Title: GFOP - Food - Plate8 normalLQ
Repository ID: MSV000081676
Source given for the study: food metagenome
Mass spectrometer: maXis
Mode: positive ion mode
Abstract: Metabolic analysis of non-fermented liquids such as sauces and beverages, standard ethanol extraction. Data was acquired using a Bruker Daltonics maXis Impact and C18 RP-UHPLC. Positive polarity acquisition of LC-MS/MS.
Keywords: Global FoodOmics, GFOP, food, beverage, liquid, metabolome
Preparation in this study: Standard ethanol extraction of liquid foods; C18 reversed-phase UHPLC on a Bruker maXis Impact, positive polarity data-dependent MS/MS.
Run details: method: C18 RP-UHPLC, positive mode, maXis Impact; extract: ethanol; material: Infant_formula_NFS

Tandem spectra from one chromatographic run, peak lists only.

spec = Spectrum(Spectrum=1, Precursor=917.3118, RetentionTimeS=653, peakList=[(89.060, 4), (95.085, 3), (97.100, 3), (109.102, 5), (133.087, 13), (163.147, 5), (177.113, 5), (179.143, 4), (195.123, 7), (245.227, 12), (246.230, 4), (263.237, 17), (264.240, 5), (307.264, 100), (308.264, 18), (309.275, 7), (601.492, 3), (641.353, 6), (657.369, 3), (663.369, 9), (663.866, 4), (664.367, 5), (794.485, 7), (794.984, 6), (915.685, 7), (917.312, 27)])

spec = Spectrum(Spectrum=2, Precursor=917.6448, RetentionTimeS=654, peakList=[(89.061, 7), (97.100, 4), (111.119, 4), (133.086, 14), (137.133, 4), (147.120, 4), (163.146, 3), (165.127, 3), (165.165, 3), (177.115, 6), (179.143, 5), (195.119, 4), (221.135, 3), (239.146, 4), (245.226, 12), (246.232, 4), (263.237, 14), (264.239, 5), (307.263, 100), (308.266, 25), (309.273, 7), (310.282, 4), (321.238, 3), (641.358, 9), (663.365, 8), (663.873, 3), (794.487, 5), (794.976, 5), (915.677, 10), (917.642, 24)])

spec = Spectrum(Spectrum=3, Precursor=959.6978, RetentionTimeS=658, peakList=[(89.059, 3), (109.101, 5), (123.115, 3), (133.086, 13), (135.116, 4), (137.131, 4), (144.078, 4), (149.132, 4), (166.089, 4), (177.111, 3), (179.142, 4), (245.226, 10), (246.230, 3), (263.237, 20), (264.243, 4), (283.175, 3), (307.263, 100), (308.266, 20), (309.276, 10), (321.241, 3), (701.404, 3), (707.386, 9), (707.898, 7), (729.398, 5), (729.903, 4), (745.417, 10), (746.425, 5), (789.439, 3), (861.029, 5), (955.667, 5), (956.002, 7), (956.327, 4), (956.671, 7), (957.015, 8), (959.705, 47)])

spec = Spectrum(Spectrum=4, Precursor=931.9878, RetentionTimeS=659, peakList=[(89.061, 6), (109.102, 7), (123.117, 4), (133.085, 13), (139.146, 3), (149.133, 4), (177.112, 6), (179.146, 4), (195.123, 5), (245.225, 13), (246.230, 5), (263.235, 27), (264.240, 3), (307.263, 100), (308.264, 20), (309.275, 6), (351.292, 3), (601.483, 5), (663.369, 6), (663.864, 4), (685.380, 9), (685.888, 4), (701.399, 10), (702.393, 4), (745.418, 4), (816.488, 4), (816.995, 8), (928.663, 4), (929.157, 5), (929.199, 5), (929.698, 5), (930.197, 3), (931.986, 27)])

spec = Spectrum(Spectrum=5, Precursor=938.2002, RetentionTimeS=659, peakList=[(89.059, 5), (133.087, 20), (144.078, 4), (163.148, 4), (165.163, 3), (177.109, 4), (189.164, 3), (195.126, 4), (239.150, 4), (245.225, 11), (263.237, 21), (264.240, 4), (281.247, 3), (307.263, 100), (308.268, 20), (309.278, 9), (327.206, 4), (655.444, 3), (685.377, 4), (685.877, 3), (701.396, 14), (702.399, 5), (707.390, 6), (745.414, 7), (795.559, 5), (796.056, 3), (935.326, 4), (938.196, 54)])

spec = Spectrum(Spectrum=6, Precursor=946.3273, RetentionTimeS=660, peakList=[(89.060, 6), (95.086, 6), (109.103, 5), (123.118, 4), (133.084, 12), (137.133, 3), (147.116, 5), (161.133, 3), (177.112, 6), (193.157, 3), (245.224, 14), (246.228, 3), (263.238, 28), (264.235, 4), (307.262, 100), (308.267, 25), (309.278, 7), (311.294, 3), (685.374, 7), (685.881, 6), (686.386, 7), (707.394, 8), (707.896, 5), (745.419, 7), (838.508, 7), (839.012, 4), (840.008, 3), (946.325, 21)])

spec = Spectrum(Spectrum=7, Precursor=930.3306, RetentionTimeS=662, peakList=[(89.060, 3), (109.102, 3), (133.086, 13), (163.145, 3), (177.112, 5), (179.142, 5), (195.125, 4), (245.226, 14), (263.238, 21), (264.242, 4), (307.263, 100), (308.267, 17), (309.276, 6), (311.296, 3), (525.291, 3), (663.367, 9), (663.864, 5), (664.362, 3), (685.374, 5), (685.883, 9), (701.391, 9), (745.433, 5), (816.497, 7), (816.997, 3), (817.496, 3), (926.307, 4), (926.654, 6), (926.994, 4), (927.645, 3), (928.687, 8)])

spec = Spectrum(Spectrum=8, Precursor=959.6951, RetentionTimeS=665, peakList=[(89.060, 5), (95.089, 4), (133.086, 10), (137.098, 4), (161.133, 3), (163.148, 3), (166.088, 3), (177.112, 7), (193.158, 3), (245.228, 9), (246.230, 4), (263.237, 24), (264.237, 4), (281.247, 3), (307.264, 100), (308.266, 18), (309.278, 7), (574.018, 3), (701.391, 5), (707.391, 7), (707.902, 4), (729.399, 5), (729.908, 5), (745.421, 8), (746.418, 4), (789.446, 3), (860.518, 9), (861.023, 5), (861.511, 3), (955.646, 3), (956.001, 6), (956.337, 8), (956.684, 5), (957.023, 4), (959.709, 36)])

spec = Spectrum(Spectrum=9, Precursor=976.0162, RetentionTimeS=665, peakList=[(83.086, 4), (133.087, 13), (144.079, 3), (149.131, 3), (161.131, 4), (163.146, 4), (177.114, 7), (179.181, 5), (207.175, 4), (245.226, 12), (246.229, 4), (263.237, 25), (307.217, 3), (307.263, 100), (308.267, 20), (309.275, 5), (729.412, 9), (729.910, 8), (745.423, 3), (751.418, 6), (751.923, 6), (794.987, 3), (876.586, 4), (882.532, 5), (883.032, 7), (972.720, 12), (973.216, 15), (973.658, 3), (973.722, 15), (974.220, 8), (976.009, 35)])

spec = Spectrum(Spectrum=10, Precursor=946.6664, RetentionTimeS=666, peakList=[(95.087, 3), (123.118, 3), (133.087, 9), (135.116, 4), (144.077, 4), (149.132, 6), (151.107, 3), (161.133, 3), (163.149, 3), (165.130, 3), (165.162, 4), (177.109, 4), (193.163, 3), (239.143, 5), (245.228, 16), (263.237, 25), (264.239, 5), (281.247, 6), (307.264, 100), (308.268, 24), (309.274, 7), (311.292, 4), (349.184, 4), (525.289, 3), (601.488, 3), (685.375, 9), (685.877, 10), (686.387, 3), (707.386, 8), (707.892, 7), (838.508, 11), (839.004, 6), (839.511, 6), (946.655, 36)])

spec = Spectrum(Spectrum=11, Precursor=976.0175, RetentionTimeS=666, peakList=[(89.061, 5), (95.082, 4), (97.101, 3), (111.117, 5), (125.131, 6), (133.086, 17), (147.116, 4), (149.131, 4), (161.134, 5), (163.150, 6), (177.115, 4), (245.226, 21), (263.238, 24), (281.249, 6), (283.264, 5), (307.264, 100), (308.266, 26), (309.275, 10), (321.243, 4), (351.289, 4), (481.262, 4), (729.409, 14), (729.908, 6), (730.404, 4), (751.422, 6), (751.924, 5), (789.440, 3), (794.481, 4), (882.537, 10), (883.035, 9), (883.539, 5), (972.714, 13), (973.215, 23), (973.719, 11), (974.223, 10), (976.009, 54)])

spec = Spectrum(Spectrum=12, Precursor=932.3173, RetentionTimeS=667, peakList=[(89.060, 6), (121.102, 4), (123.117, 5), (133.087, 7), (135.118, 4), (147.117, 4), (163.144, 4), (177.115, 5), (179.181, 4), (195.119, 4), (245.226, 14), (246.232, 4), (263.236, 24), (264.241, 5), (281.248, 5), (283.261, 4), (307.263, 100), (308.265, 21), (309.276, 9), (321.242, 4), (504.325, 4), (663.368, 9), (663.871, 8), (664.371, 5), (685.383, 12), (685.878, 7), (701.392, 12), (702.397, 7), (745.421, 5), (816.496, 9), (816.987, 7), (928.695, 6), (929.193, 11), (929.688, 8), (930.708, 25), (932.318, 32)])

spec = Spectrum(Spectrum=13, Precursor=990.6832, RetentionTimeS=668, peakList=[(97.103, 3), (133.087, 18), (144.078, 4), (147.120, 4), (151.148, 3), (175.147, 5), (177.110, 6), (179.181, 3), (245.229, 10), (246.230, 4), (263.237, 19), (264.241, 5), (281.256, 3), (289.247, 3), (307.263, 100), (308.267, 20), (309.275, 5), (751.411, 7), (751.921, 5), (773.426, 6), (773.927, 5), (774.447, 3), (861.532, 3), (891.256, 3), (904.549, 9), (905.034, 4), (905.558, 3), (987.023, 4), (990.685, 26)])

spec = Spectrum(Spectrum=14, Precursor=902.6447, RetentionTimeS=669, peakList=[(81.071, 4), (83.086, 4), (89.062, 5), (97.100, 5), (109.099, 3), (111.117, 3), (133.086, 18), (137.133, 4), (147.118, 6), (177.112, 8), (195.125, 6), (239.149, 4), (245.228, 9), (246.229, 6), (263.236, 23), (264.242, 6), (281.249, 4), (307.263, 100), (308.267, 26), (309.276, 9), (393.219, 3), (525.290, 5), (585.399, 5), (619.343, 8), (641.348, 12), (641.860, 8), (642.366, 3), (657.363, 3), (750.463, 3), (772.470, 11), (772.975, 8), (900.971, 5), (902.636, 50)])

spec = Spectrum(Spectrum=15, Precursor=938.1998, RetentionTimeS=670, peakList=[(89.062, 3), (95.085, 4), (97.103, 4), (109.101, 4), (133.086, 10), (147.118, 3), (149.135, 3), (179.143, 3), (179.179, 4), (193.159, 4), (195.121, 3), (245.228, 13), (263.237, 17), (264.239, 7), (307.263, 100), (308.266, 19), (309.278, 6), (311.294, 5), (587.494, 3), (685.380, 3), (701.393, 18), (702.393, 5), (745.427, 7), (794.480, 5), (795.549, 3), (838.515, 4), (839.013, 3), (934.994, 4), (935.323, 3), (936.655, 3), (938.196, 77)])

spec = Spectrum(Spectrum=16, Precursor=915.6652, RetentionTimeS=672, peakList=[(121.105, 3), (133.087, 12), (147.117, 3), (161.135, 4), (163.150, 4), (175.149, 3), (177.112, 4), (179.146, 3), (188.103, 3), (245.227, 11), (263.233, 22), (264.243, 4), (281.243, 4), (307.263, 100), (308.267, 24), (309.276, 7), (321.236, 5), (601.484, 4), (641.352, 12), (641.856, 6), (657.360, 7), (658.377, 3), (663.361, 9), (663.863, 11), (664.373, 6), (701.393, 4), (794.486, 12), (794.978, 9), (795.493, 6), (911.639, 3), (911.980, 8), (912.318, 11), (912.650, 3), (912.984, 4)])

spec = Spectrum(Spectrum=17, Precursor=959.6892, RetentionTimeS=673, peakList=[(97.102, 4), (121.102, 4), (133.086, 15), (137.133, 5), (144.075, 5), (147.115, 5), (153.123, 4), (166.095, 4), (175.145, 5), (177.114, 5), (188.106, 4), (245.227, 15), (263.235, 21), (264.241, 6), (307.264, 100), (308.266, 26), (309.272, 9), (321.240, 5), (351.292, 5), (601.483, 6), (707.391, 12), (707.897, 8), (708.400, 4), (729.404, 7), (745.416, 13), (746.426, 5), (860.520, 9), (861.022, 8), (861.528, 5), (955.675, 5), (956.006, 9), (956.332, 10), (956.670, 13), (956.988, 5), (957.022, 5), (957.328, 4)])

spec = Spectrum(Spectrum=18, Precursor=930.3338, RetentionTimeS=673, peakList=[(123.119, 4), (125.133, 4), (133.089, 9), (147.116, 4), (163.148, 4), (165.126, 4), (166.091, 4), (177.112, 5), (195.119, 4), (221.139, 4), (245.225, 21), (246.228, 4), (263.235, 29), (281.253, 4), (307.264, 100), (308.267, 21), (309.277, 5), (601.481, 5), (663.366, 15), (663.864, 9), (685.380, 9), (685.881, 8), (701.396, 14), (702.392, 6), (745.421, 8), (794.483, 3), (816.493, 7), (816.993, 10), (817.494, 5), (926.321, 7), (926.653, 9), (926.984, 6), (927.318, 8), (928.643, 6), (928.690, 9)])

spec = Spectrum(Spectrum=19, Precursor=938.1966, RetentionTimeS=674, peakList=[(89.061, 4), (95.085, 4), (109.100, 4), (133.088, 10), (135.119, 4), (147.117, 5), (149.133, 5), (177.113, 4), (179.180, 4), (245.227, 21), (263.237, 30), (283.259, 4), (307.263, 96), (308.267, 26), (309.282, 10), (311.291, 5), (504.335, 6), (515.323, 4), (515.840, 4), (587.501, 4), (655.438, 4), (685.375, 4), (685.883, 4), (701.393, 16), (702.393, 5), (707.894, 5), (745.421, 13), (794.483, 5), (795.548, 6), (796.566, 5), (838.506, 5), (839.002, 4), (934.657, 4), (934.984, 4), (936.648, 6), (938.196, 100)])

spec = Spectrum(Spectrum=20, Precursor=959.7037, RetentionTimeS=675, peakList=[(83.086, 4), (89.059, 6), (95.086, 4), (133.089, 12), (151.106, 4), (165.165, 5), (177.114, 7), (181.156, 5), (245.226, 15), (263.236, 27), (264.243, 6), (281.251, 6), (307.264, 100), (308.269, 18), (309.276, 10), (321.240, 4), (526.345, 4), (526.844, 4), (707.395, 16), (707.897, 6), (708.407, 4), (729.411, 7), (729.909, 4), (730.418, 4), (745.421, 13), (818.081, 5), (860.516, 8), (861.015, 7), (861.516, 6), (955.999, 5), (956.339, 13), (956.672, 13), (956.984, 4), (957.022, 4), (957.345, 4), (959.709, 61)])

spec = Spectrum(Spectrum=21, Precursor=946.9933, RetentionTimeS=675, peakList=[(89.061, 5), (109.102, 8), (111.118, 5), (123.116, 6), (133.084, 7), (149.133, 3), (151.149, 4), (165.166, 4), (177.112, 6), (179.181, 3), (193.161, 4), (195.121, 5), (197.155, 3), (245.227, 15), (263.237, 29), (264.240, 6), (281.249, 4), (289.252, 3), (307.262, 100), (308.267, 25), (309.277, 11), (321.239, 3), (685.382, 13), (685.882, 9), (686.377, 5), (707.397, 12), (707.897, 9), (708.400, 3), (838.503, 8), (839.010, 8), (839.510, 9), (945.314, 4), (946.999, 47)])

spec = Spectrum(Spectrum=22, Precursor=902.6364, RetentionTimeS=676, peakList=[(89.060, 4), (109.101, 3), (123.118, 3), (133.085, 13), (135.118, 4), (147.119, 7), (161.130, 3), (175.146, 3), (177.114, 6), (179.145, 4), (189.165, 3), (195.120, 5), (221.139, 3), (239.152, 5), (245.227, 8), (263.237, 30), (307.263, 100), (308.266, 20), (309.272, 5), (523.363, 3), (525.296, 3), (601.488, 3), (619.340, 8), (619.840, 4), (641.350, 15), (641.855, 9), (657.371, 4), (772.459, 9), (772.964, 5), (789.430, 3), (900.962, 4), (902.635, 49)])

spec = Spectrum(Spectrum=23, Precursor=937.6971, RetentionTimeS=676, peakList=[(89.059, 4), (97.101, 4), (109.100, 4), (133.087, 11), (139.109, 4), (149.132, 5), (163.148, 6), (175.149, 4), (177.114, 6), (195.122, 7), (245.226, 15), (246.229, 4), (263.236, 22), (264.239, 5), (281.244, 3), (307.263, 100), (308.268, 24), (309.276, 7), (311.296, 5), (504.330, 6), (515.325, 3), (525.287, 3), (587.503, 4), (655.443, 5), (685.384, 5), (701.390, 18), (702.390, 4), (707.404, 3), (745.423, 12), (795.560, 4), (796.562, 4), (816.999, 4), (934.670, 5), (934.980, 5), (935.315, 3), (937.695, 81)])

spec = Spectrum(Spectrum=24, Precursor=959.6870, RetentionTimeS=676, peakList=[(89.062, 4), (97.098, 4), (109.101, 4), (133.085, 10), (144.077, 5), (165.130, 6), (165.165, 4), (245.226, 16), (263.236, 32), (264.240, 6), (281.248, 10), (283.264, 3), (307.263, 100), (308.269, 21), (309.280, 12), (537.337, 4), (574.012, 4), (601.483, 5), (677.453, 4), (701.384, 3), (707.393, 14), (707.893, 9), (729.405, 8), (729.904, 7), (745.419, 12), (746.410, 4), (860.524, 9), (861.018, 7), (861.521, 4), (861.922, 3), (955.658, 7), (956.002, 10), (956.339, 11), (956.678, 9), (957.015, 5), (957.340, 5)])

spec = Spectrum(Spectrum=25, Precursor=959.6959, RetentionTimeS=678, peakList=[(89.060, 5), (121.102, 6), (123.116, 7), (133.087, 11), (135.119, 6), (137.131, 5), (151.100, 5), (161.131, 5), (163.147, 5), (165.126, 5), (166.091, 5), (177.112, 7), (245.226, 19), (263.237, 28), (307.263, 100), (308.267, 28), (309.278, 5), (311.294, 6), (601.478, 7), (613.346, 5), (707.400, 10), (707.895, 8), (708.398, 8), (729.406, 8), (729.906, 9), (745.421, 14), (817.582, 5), (860.526, 10), (861.016, 7), (955.674, 7), (956.007, 14), (956.330, 14), (956.680, 9), (957.015, 6), (957.646, 5), (959.708, 45)])

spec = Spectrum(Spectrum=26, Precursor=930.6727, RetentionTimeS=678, peakList=[(89.061, 8), (95.087, 4), (97.103, 5), (109.103, 4), (133.087, 7), (137.132, 4), (149.131, 4), (161.132, 4), (163.147, 6), (175.154, 4), (177.114, 5), (189.164, 3), (245.228, 16), (263.237, 29), (264.245, 6), (281.249, 4), (307.263, 100), (308.267, 21), (309.278, 6), (601.482, 5), (663.366, 12), (663.874, 8), (685.381, 15), (685.877, 7), (686.380, 6), (701.391, 11), (702.396, 4), (745.420, 6), (816.494, 13), (816.995, 10), (926.645, 6), (926.979, 5), (927.326, 5), (928.690, 10), (928.888, 6)])

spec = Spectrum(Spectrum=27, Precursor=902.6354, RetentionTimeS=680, peakList=[(81.071, 4), (89.061, 9), (95.086, 8), (109.103, 5), (123.118, 7), (133.085, 16), (135.116, 4), (137.130, 5), (149.133, 4), (151.111, 5), (151.146, 5), (175.151, 4), (177.115, 7), (195.120, 5), (239.145, 4), (245.228, 14), (263.240, 23), (264.240, 3), (282.254, 4), (289.245, 4), (307.264, 100), (308.267, 24), (309.278, 6), (321.243, 4), (437.243, 4), (601.483, 5), (619.342, 9), (641.359, 15), (641.848, 9), (642.352, 6), (701.402, 3), (772.464, 7), (772.971, 8), (900.965, 6), (902.638, 53)])

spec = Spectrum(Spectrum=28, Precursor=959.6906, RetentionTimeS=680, peakList=[(89.060, 4), (97.101, 4), (109.099, 5), (111.117, 4), (123.117, 6), (133.088, 15), (137.134, 4), (139.148, 4), (161.132, 5), (165.163, 4), (193.160, 4), (245.226, 11), (246.230, 5), (263.238, 26), (264.244, 6), (307.263, 100), (308.266, 23), (309.273, 8), (321.243, 5), (613.335, 4), (707.393, 15), (707.894, 10), (729.404, 9), (729.915, 7), (745.414, 11), (746.416, 5), (789.442, 5), (860.523, 10), (861.022, 11), (861.526, 5), (955.679, 10), (956.006, 10), (956.337, 17), (956.670, 11), (957.003, 8)])

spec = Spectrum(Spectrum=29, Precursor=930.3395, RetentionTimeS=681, peakList=[(89.061, 4), (97.101, 4), (109.101, 5), (123.116, 6), (133.087, 14), (149.134, 5), (177.114, 6), (179.143, 6), (179.179, 4), (193.160, 5), (245.228, 19), (263.238, 19), (307.263, 100), (308.266, 24), (309.275, 8), (321.240, 4), (585.398, 5), (601.480, 7), (663.365, 17), (663.864, 7), (664.365, 5), (685.379, 14), (685.887, 7), (701.388, 10), (702.400, 5), (745.424, 7), (816.496, 8), (816.997, 11), (817.504, 5), (926.310, 6), (926.651, 7), (926.981, 13), (927.339, 6), (927.651, 6), (928.326, 4), (928.686, 21)])

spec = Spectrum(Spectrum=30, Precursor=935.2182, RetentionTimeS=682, peakList=[(123.117, 6), (133.089, 7), (175.148, 4), (177.113, 6), (179.143, 4), (221.191, 4), (245.226, 14), (263.236, 20), (284.188, 3), (307.263, 100), (308.265, 22), (309.280, 11), (311.293, 4), (321.240, 5), (504.325, 4), (515.317, 6), (601.483, 7), (655.436, 5), (701.392, 23), (702.401, 5), (745.416, 10), (795.561, 4), (796.071, 4), (816.486, 4), (816.990, 4), (817.506, 3), (931.215, 15), (931.647, 33), (931.719, 13), (931.986, 53), (932.223, 9), (932.316, 48), (932.650, 33), (932.988, 16), (933.318, 8), (933.653, 5)])

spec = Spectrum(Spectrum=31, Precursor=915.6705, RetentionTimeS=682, peakList=[(95.087, 5), (109.100, 5), (132.101, 4), (133.085, 13), (144.077, 6), (151.154, 4), (163.145, 5), (165.163, 4), (175.148, 6), (177.115, 6), (245.226, 17), (263.237, 30), (264.238, 5), (307.263, 100), (308.267, 20), (309.278, 11), (321.236, 6), (569.316, 5), (601.482, 7), (641.353, 15), (641.853, 12), (657.365, 6), (663.366, 17), (663.867, 11), (701.394, 6), (794.477, 12), (794.984, 9), (795.467, 4), (795.982, 4), (817.901, 4), (818.246, 4), (911.646, 7), (911.976, 8), (912.315, 10), (912.638, 4), (915.682, 27)])

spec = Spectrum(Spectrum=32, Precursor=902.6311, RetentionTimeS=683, peakList=[(89.060, 5), (133.087, 14), (135.119, 5), (144.075, 3), (149.133, 3), (151.095, 3), (161.134, 4), (165.165, 3), (175.148, 4), (177.109, 5), (179.180, 5), (245.227, 7), (263.238, 23), (264.236, 6), (307.263, 100), (308.264, 20), (309.278, 5), (311.296, 3), (497.346, 4), (560.812, 3), (569.307, 3), (602.482, 3), (619.335, 4), (620.346, 4), (641.357, 11), (641.840, 5), (657.368, 4), (772.467, 7), (772.972, 7), (900.960, 5), (902.632, 39)])

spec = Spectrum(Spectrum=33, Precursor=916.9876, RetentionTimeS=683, peakList=[(83.087, 4), (97.101, 4), (123.115, 4), (133.086, 7), (151.148, 5), (165.161, 4), (167.143, 3), (175.149, 3), (177.114, 4), (193.160, 3), (195.123, 3), (245.223, 14), (263.240, 21), (264.241, 4), (281.250, 4), (307.263, 100), (308.265, 20), (309.276, 10), (321.241, 5), (481.263, 4), (601.488, 4), (641.355, 14), (641.857, 11), (657.371, 6), (663.361, 12), (663.869, 11), (701.388, 7), (794.475, 11), (794.982, 10), (795.486, 4), (817.885, 4), (818.241, 4), (821.600, 4)])

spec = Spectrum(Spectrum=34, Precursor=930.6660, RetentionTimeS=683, peakList=[(89.062, 5), (95.086, 4), (97.102, 5), (109.101, 4), (111.115, 5), (121.101, 4), (133.086, 11), (149.134, 5), (165.128, 4), (175.151, 5), (177.110, 4), (195.124, 5), (245.225, 12), (263.236, 26), (264.240, 4), (307.264, 100), (308.266, 19), (309.278, 11), (601.481, 4), (663.368, 15), (663.869, 8), (685.380, 12), (685.887, 5), (701.397, 11), (702.394, 4), (745.418, 4), (816.497, 11), (816.995, 10), (817.494, 4), (926.656, 5), (926.982, 4), (927.323, 4), (927.651, 4), (928.688, 14), (928.891, 5)])

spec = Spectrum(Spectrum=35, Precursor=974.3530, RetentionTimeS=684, peakList=[(89.062, 4), (97.101, 5), (123.116, 4), (133.086, 12), (135.115, 4), (137.129, 4), (144.076, 4), (163.151, 4), (175.145, 4), (179.174, 4), (195.126, 5), (239.151, 4), (245.229, 11), (263.236, 16), (264.242, 5), (283.263, 8), (307.264, 100), (308.269, 20), (309.277, 8), (601.474, 5), (729.411, 7), (729.912, 9), (730.397, 4), (751.420, 7), (751.925, 4), (876.945, 4), (882.536, 10), (883.040, 9), (883.535, 5), (970.331, 10), (970.670, 9), (971.024, 16), (971.351, 12), (971.675, 6), (972.020, 8), (972.716, 24)])

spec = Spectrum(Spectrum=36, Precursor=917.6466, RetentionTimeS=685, peakList=[(89.061, 6), (97.100, 4), (109.102, 5), (111.117, 4), (123.115, 4), (133.086, 13), (144.079, 7), (161.132, 5), (177.113, 7), (193.160, 5), (239.152, 3), (245.226, 22), (246.229, 4), (263.236, 20), (264.241, 4), (281.249, 4), (307.263, 100), (308.266, 28), (321.240, 5), (525.284, 4), (541.366, 4), (619.354, 4), (633.429, 3), (641.352, 11), (641.859, 13), (642.358, 4), (657.362, 4), (663.364, 15), (663.867, 15), (794.484, 12), (794.981, 11), (795.475, 5), (818.230, 3), (915.678, 24), (915.979, 4), (917.645, 64)])

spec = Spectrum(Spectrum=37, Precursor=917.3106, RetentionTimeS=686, peakList=[(95.087, 3), (109.102, 4), (123.119, 4), (133.085, 12), (134.092, 4), (135.118, 4), (137.133, 5), (144.075, 4), (147.116, 3), (161.136, 6), (167.142, 3), (177.113, 5), (193.162, 4), (239.153, 4), (245.227, 11), (263.236, 22), (264.240, 5), (307.263, 100), (308.268, 23), (309.277, 6), (321.238, 6), (497.341, 3), (601.483, 8), (641.351, 12), (641.853, 11), (657.367, 5), (663.371, 17), (663.870, 9), (664.372, 6), (794.486, 17), (794.978, 13), (795.482, 4), (915.677, 27), (917.310, 58)])

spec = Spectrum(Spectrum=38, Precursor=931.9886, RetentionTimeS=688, peakList=[(95.087, 4), (109.102, 6), (133.085, 12), (161.132, 5), (163.147, 4), (166.090, 6), (177.110, 6), (193.160, 4), (207.176, 4), (221.227, 4), (245.226, 14), (263.237, 30), (307.263, 100), (308.265, 17), (309.278, 7), (321.238, 4), (333.276, 4), (525.283, 4), (569.316, 4), (601.475, 4), (663.366, 10), (663.875, 11), (664.374, 6), (685.385, 16), (685.882, 10), (686.380, 4), (701.398, 11), (745.416, 9), (816.496, 11), (816.992, 8), (928.688, 13), (928.894, 4), (929.191, 16), (929.693, 12), (930.198, 7), (931.983, 62)])

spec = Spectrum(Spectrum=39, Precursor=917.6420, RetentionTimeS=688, peakList=[(89.061, 7), (95.085, 5), (109.100, 3), (123.118, 6), (133.087, 10), (137.133, 4), (161.132, 6), (163.151, 4), (175.150, 3), (177.115, 4), (195.125, 3), (245.225, 11), (263.237, 23), (264.244, 5), (307.262, 100), (308.267, 17), (309.280, 8), (321.236, 4), (351.287, 4), (601.478, 5), (641.350, 17), (641.863, 9), (658.375, 3), (663.365, 13), (663.855, 7), (664.366, 6), (773.540, 4), (794.491, 8), (794.983, 15), (795.477, 5), (795.983, 4), (817.886, 4), (818.225, 3), (915.685, 30), (917.641, 58)])

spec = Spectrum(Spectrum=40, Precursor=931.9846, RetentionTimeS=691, peakList=[(133.085, 12), (137.135, 5), (147.116, 5), (165.165, 6), (166.090, 8), (175.146, 5), (177.108, 7), (179.179, 5), (195.124, 5), (245.227, 20), (263.236, 24), (307.263, 100), (308.265, 18), (309.277, 11), (321.238, 6), (601.480, 9), (641.362, 5), (663.366, 13), (663.878, 8), (664.365, 6), (685.379, 15), (685.879, 9), (686.380, 8), (701.395, 18), (702.403, 5), (745.419, 7), (816.496, 9), (816.993, 13), (817.493, 6), (928.688, 17), (929.190, 18), (929.383, 7), (929.608, 5), (929.696, 9), (930.189, 6), (931.983, 67)])
